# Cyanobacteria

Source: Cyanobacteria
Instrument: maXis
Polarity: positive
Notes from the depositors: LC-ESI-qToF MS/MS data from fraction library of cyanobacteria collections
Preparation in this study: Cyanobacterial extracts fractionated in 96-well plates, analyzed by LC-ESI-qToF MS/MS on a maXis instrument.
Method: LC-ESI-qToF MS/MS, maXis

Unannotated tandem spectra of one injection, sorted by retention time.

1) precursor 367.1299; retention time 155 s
mz,intensity
60.022,22
111.144,34
136.971,29
142.088,24
163.111,23
164.984,21
184.990,26
191.005,30
198.121,22
207.176,21
210.053,27
214.994,23
223.116,28
224.087,23
230.026,23
230.964,25
266.962,26
289.083,25
289.996,25
291.031,24
293.106,22
297.263,22
307.113,25
308.971,23
309.979,22
311.059,24
323.151,23
324.163,28
331.061,21
347.215,22
349.150,24
350.225,23
350.270,22
351.276,28
364.248,23
365.172,100

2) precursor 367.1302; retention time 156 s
mz,intensity
100.999,21
114.053,24
144.103,22
165.081,22
166.041,24
166.085,25
173.118,25
177.092,23
183.124,20
205.002,22
207.007,21
212.981,21
214.992,57
223.108,21
224.090,21
230.960,24
234.999,25
235.176,21
242.107,22
245.113,21
258.045,27
261.328,25
262.865,26
267.137,52
288.082,21
289.137,23
293.150,21
299.107,23
308.975,22
316.677,22
323.158,45
337.394,24
348.157,27
350.267,32
365.130,46
365.169,100

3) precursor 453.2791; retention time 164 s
mz,intensity
100.112,39
109.064,51
117.139,44
128.073,36
152.985,39
182.159,88
183.040,52
183.072,48
184.096,38
205.046,36
209.164,63
210.147,100
221.111,65
227.185,37
229.072,46
247.037,52
289.098,43
307.174,38
314.205,37
323.253,41
324.083,44
326.279,66
355.174,40
357.021,44
366.112,44
377.940,44
405.165,46
407.162,36
423.192,44
433.301,39
435.333,41
437.207,45
437.348,44
451.212,54
451.328,41
453.282,42

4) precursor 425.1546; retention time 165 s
mz,intensity
98.068,25
130.074,29
136.057,38
137.049,29
147.115,26
149.058,50
154.092,31
193.083,100
204.147,26
210.115,25
219.101,36
220.109,26
221.116,43
227.092,26
233.116,29
235.141,45
245.148,25
249.115,29
249.168,29
259.129,28
261.111,47
282.197,27
286.118,31
291.125,33
293.102,27
293.138,68
294.140,39
329.134,35
359.213,32
363.217,32
391.207,69
392.171,36
393.181,44
394.205,29
423.190,58
423.229,50

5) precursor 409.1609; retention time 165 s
mz,intensity
94.074,24
105.066,24
110.910,27
145.065,27
178.094,21
191.076,23
191.120,22
193.085,54
211.082,27
221.055,30
222.124,30
223.089,21
231.061,27
245.119,44
265.139,32
267.102,25
269.120,22
275.121,43
277.142,35
293.137,55
295.124,22
315.152,24
329.204,41
341.178,23
349.225,25
352.274,35
359.178,35
374.190,21
375.174,26
381.193,26
389.156,22
389.194,26
391.206,30
392.198,27
407.163,24
407.202,100

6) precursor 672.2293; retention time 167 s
mz,intensity
136.127,19
144.098,25
147.037,18
173.100,33
183.094,25
184.094,18
191.081,20
201.066,18
202.074,19
210.106,17
211.114,18
219.166,17
232.066,17
239.142,22
247.087,19
280.146,20
306.121,23
307.181,18
310.131,17
319.892,19
323.156,19
324.139,28
325.134,17
327.128,23
331.150,17
333.164,22
359.244,22
367.181,100
379.230,34
418.230,20
442.216,18
467.172,19
512.248,26
594.335,19
654.313,26
656.310,29

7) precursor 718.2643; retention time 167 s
mz,intensity
128.071,7
144.102,20
147.080,8
181.061,7
183.091,10
183.118,7
199.127,7
203.102,8
282.109,10
323.154,10
324.135,15
326.134,19
342.143,9
348.154,11
356.164,8
364.174,15
365.171,13
367.184,100
368.185,54
369.187,16
370.190,12
371.191,19
373.158,9
373.195,11
374.204,8
375.219,24
376.212,11
377.226,40
379.229,9
384.026,8
536.256,7
700.354,45
701.361,18
702.354,26
703.357,10
704.354,8

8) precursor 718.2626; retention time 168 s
mz,intensity
144.102,31
145.105,7
166.085,7
183.097,8
197.090,10
198.179,5
201.049,7
209.068,7
244.133,7
266.051,6
270.147,7
271.156,5
280.121,7
323.158,7
324.140,14
325.137,10
350.160,6
365.158,6
367.183,100
368.185,32
370.185,7
373.203,11
374.196,6
375.215,52
376.212,13
377.186,6
377.229,26
378.230,6
381.667,5
497.238,5
499.238,5
700.354,81
701.358,31
702.354,30
702.500,6
703.352,11

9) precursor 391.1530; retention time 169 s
mz,intensity
113.130,13
130.086,26
144.082,19
149.020,27
158.060,13
159.079,13
175.080,14
187.079,13
191.105,19
193.083,92
204.111,22
207.128,18
239.126,14
244.029,14
249.115,23
251.006,15
259.133,21
261.143,23
271.066,14
275.126,62
277.141,35
285.140,14
317.169,15
319.160,14
329.211,16
333.170,15
348.156,21
357.164,21
357.206,27
359.179,42
373.198,13
375.210,17
376.186,52
388.212,17
389.193,100
389.251,33

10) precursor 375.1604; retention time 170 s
mz,intensity
119.083,9
123.117,10
128.089,12
132.092,9
136.039,9
144.100,13
145.101,16
155.015,11
157.098,14
166.084,12
171.093,12
189.125,9
193.125,10
199.121,14
204.179,11
210.118,10
215.125,11
223.101,9
235.133,10
240.098,10
263.128,10
265.191,11
283.094,10
288.179,10
296.048,10
298.047,9
299.220,10
300.121,10
328.133,19
334.107,11
337.177,9
343.151,10
347.128,12
347.154,10
360.160,19
373.198,100

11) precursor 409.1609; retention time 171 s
mz,intensity
161.057,10
167.068,5
177.088,6
193.085,41
194.089,7
202.098,5
203.104,10
205.119,11
206.133,7
207.097,9
209.077,10
219.098,6
222.122,6
233.114,5
245.113,9
259.135,7
262.151,6
275.125,25
276.131,6
277.141,56
278.146,8
293.136,25
294.141,8
303.154,7
352.282,8
357.162,6
359.184,6
373.196,14
374.198,6
375.181,23
375.211,22
376.179,8
376.217,11
377.194,27
391.205,10
407.203,100

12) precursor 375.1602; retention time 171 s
mz,intensity
108.089,6
114.055,11
132.042,6
139.082,7
144.102,15
146.090,6
149.092,7
155.067,6
159.127,9
160.085,8
172.122,7
173.092,7
174.149,6
175.114,7
182.075,6
183.063,7
189.024,8
193.116,6
203.134,7
206.062,7
223.092,9
228.146,7
230.150,7
238.128,7
241.036,7
307.094,7
310.116,11
328.132,27
329.161,7
338.156,9
359.137,7
359.168,6
360.155,35
361.148,7
372.230,6
373.196,100

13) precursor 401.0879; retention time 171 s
mz,intensity
93.068,9
95.054,9
118.074,8
145.099,10
149.061,7
159.117,15
169.102,8
178.102,8
179.040,7
190.087,7
197.129,9
208.141,7
225.147,7
234.117,7
237.101,7
248.074,8
251.129,7
267.132,10
296.055,8
299.238,8
307.178,7
316.202,8
317.247,14
318.254,8
321.141,8
322.224,8
334.249,7
335.256,16
336.253,9
347.146,7
364.873,8
365.124,7
365.168,100
365.234,8
366.171,23
368.148,7

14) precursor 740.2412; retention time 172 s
mz,intensity
109.070,24
193.087,38
210.121,24
211.114,23
243.123,23
259.138,23
267.134,33
277.112,28
297.144,24
297.223,25
335.157,31
340.653,26
359.145,35
359.181,40
365.175,37
367.198,24
368.191,27
373.199,68
374.197,26
375.213,100
377.231,25
381.193,34
389.202,30
391.211,49
414.163,27
423.230,41
425.214,25
477.281,23
569.255,24
696.321,30
697.320,27
704.372,50
705.368,38
706.395,31
737.208,24
738.346,26

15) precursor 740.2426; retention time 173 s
mz,intensity
163.072,35
233.106,26
267.129,65
277.115,77
323.167,50
335.152,33
340.164,31
349.173,59
361.237,33
362.669,27
367.182,34
369.199,34
373.136,28
373.199,76
375.217,58
378.190,31
379.185,43
389.196,42
390.196,27
391.214,27
407.204,35
414.159,84
423.210,77
424.213,39
425.209,38
479.228,26
585.279,28
660.340,52
661.327,40
696.323,100
697.323,27
698.318,27
704.370,61
705.384,40
712.317,26
723.346,28

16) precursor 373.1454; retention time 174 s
mz,intensity
106.080,79
107.084,57
119.089,49
131.088,54
132.088,50
140.965,59
142.051,64
147.079,69
157.105,52
158.098,57
159.084,56
160.103,79
168.058,67
168.103,51
173.075,53
176.105,51
184.097,51
187.093,54
199.090,60
211.016,52
226.092,56
230.128,51
233.056,67
234.150,64
255.089,55
257.022,66
289.186,55
297.173,57
314.128,70
318.186,52
342.154,100
344.159,59
346.069,55
357.044,56
357.211,52
371.238,91

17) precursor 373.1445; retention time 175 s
mz,intensity
119.086,16
128.121,16
135.089,20
145.080,16
147.114,21
159.119,18
167.108,18
168.067,16
169.098,16
170.077,28
183.105,28
186.087,17
187.076,18
187.111,16
188.068,18
201.114,16
207.115,30
217.126,16
219.136,19
226.092,20
235.141,17
257.009,17
261.144,16
268.226,20
273.107,17
285.251,20
307.157,21
312.129,18
324.177,17
325.131,18
341.163,19
342.694,16
357.187,25
366.159,16
371.139,17
371.179,100

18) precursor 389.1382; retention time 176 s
mz,intensity
149.021,33
163.077,18
167.073,17
188.051,19
193.085,26
202.098,37
211.108,19
219.097,16
231.102,26
233.113,19
248.130,19
257.115,25
259.131,57
261.149,20
275.124,100
276.131,34
277.142,35
289.140,22
302.148,17
304.170,21
308.978,19
313.140,17
316.156,17
341.169,16
343.182,16
357.169,81
357.217,21
358.167,20
359.185,52
360.198,17
371.182,38
372.190,41
373.196,44
374.207,17
387.176,58
387.218,50

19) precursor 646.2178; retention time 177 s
mz,intensity
109.089,6
116.070,30
124.037,8
133.099,11
139.079,7
145.103,7
156.067,10
184.095,31
212.029,7
224.050,19
225.049,10
226.045,9
229.096,10
231.179,7
237.131,7
244.136,25
262.135,8
276.163,17
277.164,8
280.108,12
344.166,7
344.191,8
365.162,7
366.220,7
410.192,7
441.169,8
445.242,7
477.253,9
561.297,9
613.305,6
628.301,100
628.372,7
629.304,27
630.297,34
631.282,7
638.205,7

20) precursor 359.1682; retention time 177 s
mz,intensity
105.072,32
109.074,32
111.082,33
121.068,34
133.059,35
133.100,35
139.148,39
142.104,37
159.119,29
161.082,29
171.111,35
200.144,32
204.091,43
210.154,30
215.119,33
227.038,33
237.036,32
238.122,40
239.136,37
241.085,39
242.133,39
243.088,30
243.181,33
248.174,43
279.204,37
288.199,34
293.683,33
294.755,37
305.214,34
311.106,31
314.231,31
319.149,39
343.147,33
345.181,35
357.164,59
357.205,100

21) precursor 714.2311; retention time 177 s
mz,intensity
167.090,5
177.118,5
204.139,5
277.113,15
279.132,6
301.156,5
323.154,7
331.218,5
349.174,6
352.174,5
359.192,5
361.238,5
367.182,26
371.160,5
379.179,7
389.200,6
406.196,7
434.282,11
437.181,5
440.906,5
450.221,100
451.225,24
452.224,7
507.271,10
508.280,7
526.770,5
533.256,5
576.313,5
634.325,13
672.297,5
678.358,33
679.364,19
680.370,6
710.302,6
711.451,6
712.330,7

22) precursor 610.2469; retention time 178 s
mz,intensity
116.070,27
123.048,9
156.104,10
160.076,14
178.083,17
184.097,11
188.103,9
192.106,10
193.120,9
206.089,10
208.094,9
216.139,14
217.124,15
244.130,37
262.143,29
276.159,29
286.139,9
295.179,13
299.158,17
300.164,9
301.150,23
326.195,20
333.160,11
409.234,33
410.242,9
417.234,12
560.295,30
561.289,20
574.309,43
575.318,14
578.302,35
579.313,9
592.323,100
593.326,21
594.328,21
608.320,10

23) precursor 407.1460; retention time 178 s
mz,intensity
105.070,24
118.945,24
133.089,24
155.083,23
165.090,23
169.066,25
179.086,24
185.064,24
191.105,53
193.081,43
208.078,25
209.081,45
237.079,27
241.184,25
245.115,28
259.120,36
261.142,38
273.105,32
275.125,58
287.158,26
307.115,25
319.163,30
329.172,59
344.161,24
363.208,27
373.161,29
373.200,29
374.209,31
375.178,50
376.225,30
390.213,24
404.181,24
405.185,65
405.225,100
405.274,24
405.345,28

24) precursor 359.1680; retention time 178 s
mz,intensity
95.086,44
105.070,42
119.088,47
129.100,47
131.089,42
155.084,74
175.077,65
180.075,46
181.083,59
187.087,48
188.111,47
193.100,44
208.118,44
218.083,49
221.077,53
223.065,54
225.052,46
229.160,42
241.190,43
242.034,44
257.092,49
257.184,44
265.104,51
268.138,49
285.103,44
298.002,55
304.137,42
307.017,50
309.144,46
317.661,45
323.314,60
329.139,64
336.198,50
356.282,76
357.048,44
357.199,100

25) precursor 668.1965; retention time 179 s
mz,intensity
136.076,11
149.061,11
167.108,11
205.064,11
224.091,15
242.095,23
249.084,29
267.126,11
286.129,12
296.135,19
301.148,28
302.164,14
316.180,11
321.143,13
325.134,23
339.152,100
340.043,12
340.146,19
355.125,12
359.214,12
363.170,14
378.171,25
388.188,17
389.186,18
391.205,16
393.227,14
419.181,11
422.190,75
423.193,20
460.154,12
516.232,14
585.252,22
589.282,16
632.307,62
633.316,44
666.348,13

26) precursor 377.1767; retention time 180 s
mz,intensity
121.068,15
135.079,15
163.041,12
172.127,13
189.070,13
193.083,28
195.079,13
200.141,15
216.102,14
221.110,17
228.191,15
232.145,13
235.130,21
245.148,19
249.131,12
257.122,12
257.194,15
261.147,57
265.110,12
275.063,14
283.087,18
294.028,14
315.232,41
316.238,19
328.185,15
342.216,18
343.189,18
343.229,18
345.203,28
358.169,13
358.218,13
359.222,27
360.222,33
374.203,16
375.214,100
377.182,30

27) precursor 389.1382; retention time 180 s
mz,intensity
121.098,31
145.103,25
153.044,24
154.122,22
156.092,48
159.119,47
161.055,23
162.092,25
167.039,27
173.131,32
176.070,23
185.137,23
191.103,30
197.124,27
199.104,23
200.140,32
217.108,24
228.136,26
233.112,30
239.115,23
245.116,22
247.025,23
259.134,25
261.145,100
269.084,25
275.126,92
277.141,69
287.146,24
291.155,51
350.107,22
358.164,59
359.226,36
361.201,59
372.095,25
373.200,24
387.181,70

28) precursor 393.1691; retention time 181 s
mz,intensity
141.050,7
147.112,5
149.022,7
161.061,8
177.091,9
178.096,7
193.084,24
203.099,5
243.137,7
257.130,5
261.145,100
262.149,30
264.162,6
275.122,5
275.161,10
277.142,9
291.155,7
291.213,9
299.163,7
315.180,6
317.136,6
318.170,6
320.194,5
327.196,5
343.187,14
344.197,9
357.205,15
358.210,5
359.171,6
359.220,21
360.227,8
361.197,45
362.202,10
376.187,5
377.209,6
391.208,31

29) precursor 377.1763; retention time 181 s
mz,intensity
131.081,14
135.081,25
139.112,24
147.124,15
149.098,20
155.068,15
163.114,17
178.078,15
183.118,24
201.125,14
207.110,14
208.109,14
238.924,20
245.133,14
245.156,26
245.205,15
258.104,16
259.168,36
261.146,18
263.189,18
271.203,16
276.164,15
277.136,17
277.171,20
281.093,18
305.130,15
315.233,57
316.234,15
332.193,17
343.189,29
345.201,23
346.206,14
357.209,36
360.307,16
372.717,16
375.212,100

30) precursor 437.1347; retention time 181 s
mz,intensity
105.069,72
114.095,32
134.069,29
134.975,28
135.052,27
146.186,37
157.103,27
163.106,49
181.112,37
190.122,53
207.148,37
261.149,66
263.147,28
273.107,27
275.172,27
280.106,27
338.174,27
340.190,28
341.321,31
343.136,31
350.081,30
358.207,35
371.223,30
375.219,41
381.185,27
384.151,28
395.128,30
399.137,27
411.684,28
417.213,39
421.181,36
434.208,43
434.286,62
435.189,56
435.224,83
435.357,100

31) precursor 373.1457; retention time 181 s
mz,intensity
118.962,15
123.084,17
142.049,16
145.103,19
148.117,19
153.126,18
165.070,18
172.002,17
177.059,32
185.131,15
209.095,18
218.117,20
222.154,16
224.109,19
233.113,26
236.103,17
242.121,16
260.250,19
267.188,18
270.156,16
292.151,18
298.112,20
312.209,18
313.180,20
317.173,19
327.128,20
327.657,20
342.219,15
343.128,16
343.187,70
344.202,15
349.192,18
355.197,18
358.205,23
371.122,100
371.178,24

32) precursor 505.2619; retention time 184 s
mz,intensity
71.969,79
128.060,78
130.076,76
147.121,84
153.101,78
161.139,69
168.100,84
183.121,100
189.166,76
197.057,72
200.122,69
203.145,87
244.138,75
247.097,70
257.060,70
270.136,69
281.186,69
304.120,72
324.270,82
328.209,72
345.111,94
346.121,70
364.159,85
369.674,75
370.106,69
374.171,69
381.255,73
410.103,73
411.668,72
436.131,72
438.195,88
440.296,76
484.384,72
488.206,78
502.192,75
502.452,72

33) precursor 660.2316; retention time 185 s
mz,intensity
116.070,5
198.110,7
224.047,8
244.131,7
276.156,5
280.104,8
295.158,3
359.199,3
642.312,100
643.317,39
644.310,40
645.315,11

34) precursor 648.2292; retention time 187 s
mz,intensity
147.116,5
161.096,6
166.130,6
184.096,10
189.077,6
198.114,15
199.117,8
224.046,13
226.100,8
244.137,11
262.121,5
264.156,6
276.160,8
279.156,6
280.112,12
300.208,6
306.191,6
344.158,12
420.195,8
503.245,5
560.296,6
594.246,6
596.274,9
597.265,8
613.266,7
628.295,100
629.300,29
630.312,88
630.444,7
631.315,45
632.310,25
633.304,15
634.325,7
645.300,6
646.307,25
646.373,7

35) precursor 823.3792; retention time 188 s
mz,intensity
159.082,7
185.163,10
204.101,8
213.160,23
214.187,5
278.154,6
286.141,24
287.146,10
326.245,68
326.297,6
327.255,9
328.252,8
334.172,5
356.232,5
364.086,5
376.224,6
388.225,5
391.203,7
409.219,6
415.232,6
435.290,6
437.191,5
439.104,5
439.165,6
440.033,8
440.074,7
461.233,6
468.226,5
469.187,7
498.260,100
499.264,45
501.261,9
542.165,7
739.743,6
793.998,5
804.116,5

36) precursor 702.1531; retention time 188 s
mz,intensity
133.073,26
145.101,31
160.070,27
173.090,27
191.131,27
195.051,27
205.959,25
206.074,25
231.125,28
249.164,27
252.101,24
268.112,25
293.114,26
310.121,27
323.127,32
342.112,26
361.203,24
362.168,24
367.149,24
420.179,95
420.218,27
421.178,44
441.240,25
459.197,26
477.255,31
533.366,25
583.242,37
585.248,26
586.259,36
630.298,78
631.303,49
666.274,100
667.279,43
668.276,76
670.188,24
686.341,32

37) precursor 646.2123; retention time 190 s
mz,intensity
116.071,12
124.039,10
156.100,11
158.067,11
171.113,12
182.088,9
184.098,14
197.129,13
216.135,12
224.048,23
226.047,18
243.148,11
244.130,35
262.144,9
276.160,15
281.117,11
293.117,10
312.103,9
333.220,9
372.659,9
389.147,9
427.197,9
457.239,9
504.098,10
505.171,11
555.467,10
558.294,9
610.327,10
625.366,9
626.288,58
627.279,29
628.294,100
629.293,40
630.301,32
633.784,9
644.473,9

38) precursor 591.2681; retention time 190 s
mz,intensity
114.091,42
119.090,10
120.081,9
133.066,9
142.066,13
142.087,33
145.101,9
184.099,8
190.128,9
192.056,8
201.032,8
204.099,8
223.133,8
233.168,22
261.160,100
262.163,47
268.021,9
274.120,9
275.181,14
285.032,9
293.102,9
350.163,8
380.292,10
388.261,13
390.215,9
404.177,8
406.099,12
431.270,14
445.236,11
450.233,8
490.657,8
523.131,11
528.272,8
530.158,8
546.286,10
558.321,9

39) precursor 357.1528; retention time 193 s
mz,intensity
50.012,93
91.056,70
105.070,66
123.088,69
132.097,67
133.102,64
145.063,67
147.119,76
153.044,76
160.117,83
166.077,64
168.097,63
175.011,100
177.129,71
181.061,69
186.000,70
193.088,76
197.130,76
214.105,61
225.019,66
226.113,64
232.109,73
237.153,64
256.190,66
273.150,76
277.186,73
301.095,93
303.031,80
314.844,73
323.080,61
337.264,74
338.244,76
339.159,63
352.782,79
355.034,86
355.201,89

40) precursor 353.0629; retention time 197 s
mz,intensity
321.088,100
322.090,14
323.083,22
324.085,4
